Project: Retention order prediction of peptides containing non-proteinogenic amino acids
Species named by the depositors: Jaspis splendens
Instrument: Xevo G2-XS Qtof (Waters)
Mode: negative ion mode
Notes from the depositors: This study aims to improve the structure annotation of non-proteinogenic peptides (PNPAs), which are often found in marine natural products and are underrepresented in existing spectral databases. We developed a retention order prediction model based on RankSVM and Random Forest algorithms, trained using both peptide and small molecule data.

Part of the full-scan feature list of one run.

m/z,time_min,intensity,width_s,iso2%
117.926,6.16,2.8e2,1,-
343.076,6.16,3.6e2,1,-
431.101,6.16,5.8e2,1,-
367.992,6.16,4.6e2,1,-
339.983,6.16,2.8e2,1,-
277.977,6.16,5.5e2,1,-
436.048,6.16,2.3e2,1,-
431.092,6.16,4.9e2,2,-
100.937,6.16,4.9e2,1,-
178.068,6.16,4.8e2,1,-
295.945,6.16,2.5e2,1,-
146.034,6.17,5.7e2,1,-
500.025,6.17,2.9e2,1,-
358.028,6.17,2.6e2,2,-
277.981,6.17,6.1e2,1,-
185.120,6.17,2.8e2,1,-
630.094,6.17,2.7e2,1,-
277.985,6.18,6.8e2,1,-
295.952,6.18,5.7e2,1,-
339.996,6.18,3.0e2,0,-
255.076,6.18,3.7e2,1,-
439.042,6.19,6.9e2,1,-
367.987,6.19,2.7e2,1,-
295.958,6.19,5.3e2,1,-
431.105,6.19,6.8e2,1,-
265.148,6.20,3.5e2,2,-
187.133,6.20,3.2e2,1,-
500.048,6.20,2.5e2,1,-
297.151,6.20,3.1e2,1,-
476.124,6.20,2.4e2,1,-
431.099,6.20,5.8e2,3,-
475.130,6.20,4.7e2,1,-
185.121,6.20,2.6e2,1,-
255.070,6.20,2.6e2,1,-
354.123,6.21,2.4e2,1,-
475.111,6.22,2.5e2,1,-
173.122,6.22,2.4e2,1,-
431.092,6.22,5.2e2,1,-
519.090,6.23,2.9e2,1,-
353.106,6.23,2.6e2,1,-
